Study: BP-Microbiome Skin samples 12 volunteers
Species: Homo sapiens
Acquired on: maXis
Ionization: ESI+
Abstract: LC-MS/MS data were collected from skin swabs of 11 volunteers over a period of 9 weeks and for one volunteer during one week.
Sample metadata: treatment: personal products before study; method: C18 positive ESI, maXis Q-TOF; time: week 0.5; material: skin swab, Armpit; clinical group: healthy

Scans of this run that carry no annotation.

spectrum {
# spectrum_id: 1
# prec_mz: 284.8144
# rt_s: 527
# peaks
90.977/0.431
96.077/0.491
116.976/0.198
127.042/0.224
168.037/0.353
185.024/0.267
216.917/0.431
220.864/0.526
240.230/0.448
242.868/0.397
256.888/0.293
262.878/0.440
263.894/0.397
265.026/0.138
279.900/1.000
281.911/0.371
283.134/0.293
283.245/0.414
}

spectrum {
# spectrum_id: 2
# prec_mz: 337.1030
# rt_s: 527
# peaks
211.052/0.214
221.142/0.243
236.871/0.301
240.230/0.289
254.850/0.087
276.018/0.220
278.245/0.173
291.946/0.208
313.220/0.133
319.275/0.341
335.252/0.439
337.103/1.000
}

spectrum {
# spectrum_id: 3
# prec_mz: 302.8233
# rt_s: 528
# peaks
113.060/0.929
116.980/0.457
148.992/0.449
162.905/0.244
180.918/0.315
184.832/0.425
232.886/0.417
233.906/0.315
256.268/0.441
256.889/0.417
258.897/0.354
260.868/0.276
264.001/0.110
278.796/0.268
279.912/1.000
280.914/0.260
281.907/0.307
282.813/0.339
284.187/0.599
285.169/0.252
285.844/0.299
286.903/0.307
301.144/0.299
}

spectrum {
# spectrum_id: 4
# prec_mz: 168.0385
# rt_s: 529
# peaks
95.125/0.432
109.000/0.384
109.073/0.392
151.008/0.816
168.041/1.000
}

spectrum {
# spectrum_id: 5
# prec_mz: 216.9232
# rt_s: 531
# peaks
80.948/1.000
80.972/0.656
90.975/0.828
135.926/0.890
150.932/0.828
}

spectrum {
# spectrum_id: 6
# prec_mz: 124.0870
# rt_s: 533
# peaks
110.113/0.054
124.088/1.000
}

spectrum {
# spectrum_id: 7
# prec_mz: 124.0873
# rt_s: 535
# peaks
83.064/0.139
124.088/1.000
}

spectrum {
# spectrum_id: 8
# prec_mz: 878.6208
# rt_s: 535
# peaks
145.154/0.540
146.106/0.309
175.128/0.468
189.165/0.532
252.265/1.000
254.968/0.374
264.270/0.899
265.272/0.453
282.276/0.439
326.850/0.475
338.862/0.396
447.297/0.345
477.768/0.425
518.488/0.360
537.507/0.640
542.721/0.345
554.513/0.374
561.361/0.367
579.541/0.338
598.429/0.324
636.621/0.324
643.647/0.324
646.727/0.360
662.545/0.317
679.466/0.338
695.442/0.367
861.633/0.345
862.652/0.338
}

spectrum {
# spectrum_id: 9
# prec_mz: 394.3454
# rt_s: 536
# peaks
110.022/0.451
131.978/0.183
143.082/0.405
152.949/0.379
190.911/0.431
226.955/0.242
235.893/0.373
237.155/0.268
243.051/0.203
250.156/0.314
280.848/0.294
321.906/0.261
322.252/0.490
323.256/0.255
346.835/0.163
363.210/0.177
374.980/0.157
394.347/1.000
}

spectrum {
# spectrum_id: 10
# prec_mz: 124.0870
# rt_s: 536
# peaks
78.028/0.120
104.997/0.107
105.954/0.060
106.052/0.084
109.999/0.086
124.088/1.000
}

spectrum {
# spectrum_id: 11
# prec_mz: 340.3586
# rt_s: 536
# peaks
80.949/0.109
100.117/0.126
175.109/0.126
182.094/0.193
187.085/0.126
190.897/0.167
213.134/0.132
216.064/0.201
237.054/0.069
242.850/0.106
270.324/0.172
270.841/0.098
271.155/0.083
273.885/0.029
326.014/0.170
328.016/0.103
340.360/1.000
}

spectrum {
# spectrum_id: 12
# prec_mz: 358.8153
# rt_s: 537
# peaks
80.946/0.436
163.074/0.764
182.894/0.500
184.897/1.000
190.900/0.318
208.915/0.354
245.188/0.518
299.112/0.545
320.798/0.336
}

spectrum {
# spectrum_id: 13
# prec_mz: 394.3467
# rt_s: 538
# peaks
85.106/0.217
149.018/0.140
158.963/0.164
169.036/0.154
173.113/0.171
184.888/0.175
226.951/0.406
246.890/0.161
248.051/0.217
251.169/0.168
256.818/0.119
258.816/0.143
267.101/0.150
270.867/0.154
313.209/0.108
316.825/0.189
322.248/0.192
322.341/0.206
323.252/0.129
324.264/0.178
324.787/0.168
324.866/0.126
333.173/0.185
347.805/0.129
355.245/0.140
367.183/0.108
377.326/0.231
394.347/1.000
}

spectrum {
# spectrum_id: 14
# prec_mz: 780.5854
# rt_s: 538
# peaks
115.115/0.513
116.113/0.453
117.090/1.000
118.090/0.547
133.081/0.427
148.160/0.513
149.093/0.470
173.153/0.863
174.161/0.539
185.137/0.496
190.022/0.402
222.169/0.453
229.937/0.427
231.202/0.470
255.225/0.556
280.844/0.393
285.813/0.393
290.240/0.385
349.193/0.453
377.977/0.436
381.941/0.692
442.700/0.453
489.320/0.487
492.320/0.444
535.349/0.393
538.676/0.504
737.046/0.470
772.124/0.427
}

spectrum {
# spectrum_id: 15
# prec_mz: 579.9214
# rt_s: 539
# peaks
81.031/0.412
115.112/0.420
118.105/0.435
133.092/0.466
140.064/0.389
157.109/0.534
163.007/0.420
169.975/0.427
173.156/0.382
175.135/0.626
175.154/0.412
176.142/0.382
184.888/0.443
185.137/1.000
202.904/0.450
243.181/0.458
271.217/0.481
272.193/0.573
289.255/0.565
346.796/0.412
365.285/0.397
383.801/0.420
444.878/0.435
448.659/0.443
469.792/0.443
476.842/0.427
540.393/0.405
571.414/0.412
}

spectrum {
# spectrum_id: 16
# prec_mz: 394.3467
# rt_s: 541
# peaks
90.975/0.321
126.053/0.289
150.030/0.300
155.930/0.198
158.974/0.283
168.037/0.300
226.947/0.171
250.153/0.128
251.166/0.235
255.876/0.112
258.890/0.326
296.149/0.128
322.248/0.738
323.252/0.273
329.162/0.193
346.783/0.262
349.231/0.203
350.878/0.219
357.249/0.032
376.784/0.102
392.338/0.241
392.433/0.177
394.349/1.000
}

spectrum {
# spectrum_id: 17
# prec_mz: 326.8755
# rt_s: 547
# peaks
90.975/1.000
107.967/0.357
145.015/0.571
158.967/0.402
159.975/0.464
176.939/0.384
181.951/0.571
188.908/0.357
190.908/0.339
233.900/0.277
234.901/0.438
261.892/0.330
262.891/0.482
271.914/0.339
279.906/0.411
282.813/0.152
286.079/0.054
303.927/0.438
310.313/0.322
325.239/0.384
}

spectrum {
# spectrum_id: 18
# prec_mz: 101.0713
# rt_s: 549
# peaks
100.085/0.552
101.074/1.000
}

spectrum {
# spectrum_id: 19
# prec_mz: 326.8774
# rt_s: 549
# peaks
90.975/0.458
97.856/0.292
103.040/0.400
158.967/1.000
160.003/0.125
160.796/0.167
184.000/0.175
202.853/0.417
210.043/0.050
212.884/0.625
251.904/0.375
260.909/0.450
261.886/0.367
262.710/0.158
262.894/0.392
266.024/0.158
270.841/0.475
273.067/0.483
275.262/0.542
279.902/0.425
282.840/0.250
282.890/0.308
284.910/0.200
}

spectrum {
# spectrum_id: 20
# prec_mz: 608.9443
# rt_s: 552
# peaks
101.100/0.193
115.111/1.000
117.092/0.255
130.137/0.173
157.121/0.186
162.908/0.183
173.153/0.696
175.135/0.229
190.897/0.232
214.160/0.206
215.162/0.284
220.882/0.199
224.174/0.235
224.889/0.186
226.947/0.177
233.175/0.209
243.174/0.209
269.726/0.170
272.201/0.180
298.744/0.170
299.235/0.225
344.772/0.170
388.280/0.232
393.997/0.219
442.871/0.180
597.962/0.177
606.461/0.284
608.946/0.804
}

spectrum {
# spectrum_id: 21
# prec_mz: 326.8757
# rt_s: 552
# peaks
90.978/1.000
109.915/0.047
132.982/0.302
154.986/0.403
158.963/0.768
175.883/0.132
175.902/0.178
190.910/0.434
208.912/0.225
220.882/0.194
228.893/0.364
233.897/0.442
245.879/0.388
261.889/0.388
279.902/0.302
281.893/0.411
282.897/0.527
284.913/0.333
285.816/0.349
306.890/0.202
309.204/0.264
325.209/0.240
325.270/0.442
325.317/0.403
}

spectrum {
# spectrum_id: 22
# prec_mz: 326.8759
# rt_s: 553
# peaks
90.978/0.473
147.020/0.336
158.963/1.000
181.884/0.350
220.870/0.232
233.900/0.205
243.888/0.304
251.913/0.182
261.902/0.259
279.907/0.182
280.897/0.082
281.911/0.264
282.832/0.264
283.867/0.136
293.207/0.214
304.922/0.146
325.234/0.173
325.277/0.214
325.320/0.177
}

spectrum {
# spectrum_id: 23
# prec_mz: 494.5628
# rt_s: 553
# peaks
90.978/0.430
109.100/0.198
173.019/0.165
184.891/0.182
190.897/0.161
225.142/0.194
240.985/0.186
242.279/0.178
243.295/0.215
244.286/0.182
256.076/0.223
256.949/0.178
257.159/0.227
270.318/0.479
302.822/0.161
320.858/0.157
353.388/0.157
360.770/0.190
366.787/0.161
371.833/0.231
427.157/0.190
427.741/0.174
446.711/0.211
446.838/0.153
448.899/0.161
490.799/0.260
491.543/0.161
494.565/1.000
}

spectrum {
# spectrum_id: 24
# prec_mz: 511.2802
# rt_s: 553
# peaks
133.090/0.339
142.939/1.000
146.055/0.153
166.097/0.210
166.918/0.226
177.111/0.314
184.891/0.157
190.894/0.206
216.922/0.226
226.944/0.185
239.143/0.238
284.802/0.206
306.873/0.202
310.971/0.262
328.257/0.226
342.858/0.161
352.813/0.218
371.163/0.238
372.873/0.319
395.324/0.181
418.776/0.165
424.716/0.161
443.834/0.254
465.519/0.262
465.772/0.165
505.958/0.314
509.560/0.161
511.274/0.230
}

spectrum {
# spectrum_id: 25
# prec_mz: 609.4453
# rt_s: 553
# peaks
80.952/0.658
115.112/1.000
132.996/0.590
158.988/0.667
173.154/0.846
175.146/0.427
241.222/0.436
243.181/0.479
244.886/0.410
252.914/0.419
261.217/0.419
265.054/0.444
268.959/0.427
275.872/0.419
278.822/0.453
301.237/0.701
308.886/0.530
341.285/0.624
343.330/0.419
351.914/0.410
356.784/0.504
359.257/0.573
396.815/0.436
423.709/0.513
588.688/0.487
606.449/0.427
606.493/0.444
607.486/0.735
}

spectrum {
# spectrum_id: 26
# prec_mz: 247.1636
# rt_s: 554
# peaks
80.949/0.391
124.087/1.000
165.112/0.487
190.982/0.400
200.856/0.452
206.142/0.461
222.993/0.304
230.142/0.469
247.166/1.000
}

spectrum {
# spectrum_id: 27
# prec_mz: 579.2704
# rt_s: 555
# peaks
90.975/0.220
164.921/1.000
183.117/0.231
184.890/0.285
190.899/0.172
208.891/0.258
226.953/0.194
242.843/0.258
243.935/0.177
269.243/0.247
274.886/0.333
306.946/0.306
326.296/0.237
342.770/0.194
352.794/0.177
387.838/0.194
394.143/0.199
408.776/0.188
412.858/0.242
412.983/0.242
431.714/0.220
436.419/0.376
447.703/0.263
485.164/0.199
509.748/0.317
558.495/0.247
577.312/0.188
577.393/0.188
}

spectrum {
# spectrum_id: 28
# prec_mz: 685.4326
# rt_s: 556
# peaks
125.135/0.081
131.082/0.058
190.900/0.077
217.929/0.097
218.925/0.061
220.847/0.091
226.816/0.076
226.950/0.125
284.813/0.071
298.899/0.074
301.879/0.064
315.977/0.094
326.782/0.062
347.275/0.080
369.362/0.099
441.216/0.097
448.857/0.076
458.737/0.065
497.302/0.078
514.698/0.077
546.827/0.062
548.138/0.078
553.364/0.074
568.742/0.060
640.659/0.093
665.471/0.077
682.576/0.062
685.435/1.000
}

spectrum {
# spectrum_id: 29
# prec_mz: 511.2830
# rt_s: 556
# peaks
80.947/0.333
90.977/0.447
133.083/0.364
142.940/1.000
175.957/0.394
181.075/0.295
208.889/0.318
219.920/0.424
233.192/0.470
238.151/0.356
283.178/0.659
327.098/0.280
336.965/0.295
342.776/0.356
345.991/0.280
380.241/0.402
381.316/0.333
381.798/0.348
404.835/0.280
419.900/0.288
464.726/0.439
466.377/0.280
474.830/0.455
485.804/0.432
492.748/0.288
493.366/0.273
509.601/0.545
511.286/0.667
}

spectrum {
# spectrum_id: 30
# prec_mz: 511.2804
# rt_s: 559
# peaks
90.981/0.503
142.934/1.000
160.945/0.331
168.920/0.417
169.199/0.403
170.046/0.439
175.955/0.561
191.892/0.266
201.866/0.309
217.161/0.489
218.916/0.345
255.018/0.453
255.193/0.295
313.818/0.317
326.897/0.331
357.820/0.597
375.184/0.381
381.323/0.460
381.382/0.324
422.977/0.288
446.699/0.360
446.809/0.381
463.775/0.453
469.392/0.295
483.804/0.410
509.170/0.266
509.246/0.288
509.341/0.317
}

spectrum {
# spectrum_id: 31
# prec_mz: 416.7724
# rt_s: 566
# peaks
80.949/1.000
82.945/0.158
137.136/0.358
184.887/0.242
185.887/0.283
227.058/0.433
278.925/0.317
281.868/0.233
345.954/0.533
354.788/0.333
367.843/0.250
375.943/0.050
414.431/0.550
415.225/0.400
}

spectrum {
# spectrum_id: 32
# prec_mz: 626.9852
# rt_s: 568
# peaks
90.933/1.000
90.973/0.479
117.090/0.606
133.083/0.766
184.886/0.436
190.903/0.596
191.909/0.489
206.240/0.500
214.154/0.681
226.951/0.627
227.020/0.521
233.098/0.521
250.131/0.479
251.163/0.468
252.886/0.458
272.200/0.681
274.949/0.532
296.892/0.447
302.833/0.436
352.800/0.479
369.259/0.489
390.776/0.521
400.253/0.415
420.777/0.489
420.891/0.489
462.851/0.489
485.853/0.649
488.771/0.500
}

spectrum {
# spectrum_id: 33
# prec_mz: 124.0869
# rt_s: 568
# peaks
123.090/0.199
123.109/0.125
123.962/0.103
124.039/0.092
124.087/1.000
124.117/0.132
}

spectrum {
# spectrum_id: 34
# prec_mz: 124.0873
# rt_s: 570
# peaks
83.060/0.101
124.086/1.000
}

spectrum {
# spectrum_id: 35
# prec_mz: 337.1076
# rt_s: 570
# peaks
167.924/0.245
186.104/0.275
196.940/0.065
208.912/0.183
211.928/0.170
235.133/0.166
242.849/0.210
254.796/0.127
295.133/0.214
319.378/0.083
337.106/1.000
}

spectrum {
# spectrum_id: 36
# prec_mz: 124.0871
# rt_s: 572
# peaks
84.054/0.037
124.088/1.000
}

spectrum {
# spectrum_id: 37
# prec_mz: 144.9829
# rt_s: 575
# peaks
103.955/0.514
104.043/0.223
121.966/1.000
122.970/0.086
144.981/0.623
}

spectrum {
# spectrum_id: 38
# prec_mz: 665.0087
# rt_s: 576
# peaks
115.113/0.454
117.093/0.438
131.105/0.416
158.968/0.773
173.118/0.335
173.156/0.822
175.136/0.357
185.113/0.384
214.152/0.546
217.152/0.384
226.949/0.541
231.198/0.638
243.177/1.000
249.204/0.341
269.718/0.432
293.204/0.330
294.932/0.503
307.251/0.346
314.858/0.335
328.260/0.378
351.746/0.346
383.929/0.346
406.806/0.341
427.312/0.395
561.398/0.330
597.485/0.330
656.001/0.378
665.012/0.654
}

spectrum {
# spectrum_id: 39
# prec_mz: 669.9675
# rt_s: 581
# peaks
115.115/0.318
141.089/0.378
173.153/0.405
197.077/0.300
214.155/0.364
231.200/0.286
243.178/0.249
244.186/0.304
259.136/0.267
292.221/0.272
325.862/0.258
330.237/0.571
342.767/0.405
343.230/0.249
387.290/0.309
389.253/0.258
466.811/0.249
560.532/0.249
589.663/0.290
601.447/0.286
643.601/0.249
659.005/0.267
659.495/0.263
660.346/0.309
666.982/0.369
667.477/0.839
667.980/0.267
669.968/1.000
}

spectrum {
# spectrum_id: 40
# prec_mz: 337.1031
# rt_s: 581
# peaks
190.905/0.212
191.031/0.177
240.115/0.261
278.822/0.064
280.181/0.197
291.250/0.172
300.809/0.153
319.243/0.207
337.104/1.000
}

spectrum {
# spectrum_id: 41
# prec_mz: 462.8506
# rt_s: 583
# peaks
90.973/0.458
90.988/0.382
133.081/0.397
158.966/0.496
176.984/0.405
185.895/0.420
191.062/0.298
226.949/1.000
228.961/0.267
241.210/0.313
250.892/0.099
252.864/0.244
284.819/0.305
286.836/0.176
296.792/0.298
296.939/0.351
303.103/0.122
306.887/0.313
326.879/0.427
329.042/0.092
332.067/0.183
332.832/0.359
350.818/0.427
397.144/0.275
415.901/0.298
439.823/0.466
442.829/0.214
461.252/0.397
}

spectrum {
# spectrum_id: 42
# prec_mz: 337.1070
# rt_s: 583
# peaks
90.979/0.886
137.061/1.000
208.909/0.843
279.184/0.457
281.177/0.900
295.185/0.686
307.800/0.514
321.196/0.900
}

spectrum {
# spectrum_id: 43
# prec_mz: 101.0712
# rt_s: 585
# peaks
100.085/0.563
101.073/1.000
101.090/0.395
101.212/0.227
}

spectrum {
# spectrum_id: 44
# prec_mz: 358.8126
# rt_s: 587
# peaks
105.029/0.373
119.086/0.327
148.008/0.288
163.082/1.000
164.085/0.307
184.891/0.248
188.974/0.386
190.902/0.405
192.899/0.314
208.915/0.333
208.935/0.301
256.920/0.366
273.704/0.373
313.212/0.359
339.356/0.229
340.221/0.091
340.819/0.255
345.156/0.144
357.230/0.216
}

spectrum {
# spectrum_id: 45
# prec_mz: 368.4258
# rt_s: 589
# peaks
140.061/0.081
147.011/0.183
184.887/0.301
185.887/0.152
189.042/0.056
202.924/0.143
240.880/0.137
252.872/0.140
257.153/0.165
264.928/0.214
283.198/0.115
284.812/0.130
300.799/0.165
320.858/0.127
320.890/0.168
324.003/0.099
338.708/0.118
340.800/0.109
366.148/0.121
368.424/1.000
}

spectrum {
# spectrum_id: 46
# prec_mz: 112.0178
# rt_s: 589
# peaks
99.508/0.286
108.519/1.000
109.519/0.587
}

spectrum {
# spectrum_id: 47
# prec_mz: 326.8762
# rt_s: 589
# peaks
78.924/0.115
90.975/0.351
158.963/1.000
190.906/0.183
218.919/0.057
229.892/0.141
233.903/0.206
261.892/0.156
262.900/0.156
280.045/0.050
}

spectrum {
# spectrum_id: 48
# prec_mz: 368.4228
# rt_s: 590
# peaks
87.974/0.158
90.979/0.150
146.905/0.024
158.962/0.190
171.995/0.142
180.872/0.194
184.890/0.439
216.206/0.162
218.927/0.166
242.840/0.198
252.857/0.198
254.228/0.186
277.863/0.162
300.878/0.261
309.134/0.186
352.809/0.233
366.148/0.126
368.427/1.000
}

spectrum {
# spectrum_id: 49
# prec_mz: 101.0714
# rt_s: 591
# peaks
88.024/0.276
101.072/1.000
}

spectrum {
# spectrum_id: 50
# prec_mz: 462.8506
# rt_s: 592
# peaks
86.101/0.292
90.978/0.500
111.891/0.233
158.961/0.352
177.022/0.173
189.113/0.124
200.954/0.188
215.080/0.203
226.952/1.000
227.952/0.149
256.965/0.282
273.172/0.228
282.820/0.223
298.861/0.198
303.068/0.203
326.872/0.163
326.962/0.168
346.794/0.144
352.802/0.267
359.118/0.218
394.878/0.134
395.767/0.257
401.211/0.139
414.779/0.178
431.871/0.074
}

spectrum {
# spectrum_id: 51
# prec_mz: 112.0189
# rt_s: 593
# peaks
100.956/0.734
109.017/1.000
110.017/0.798
112.016/0.822
}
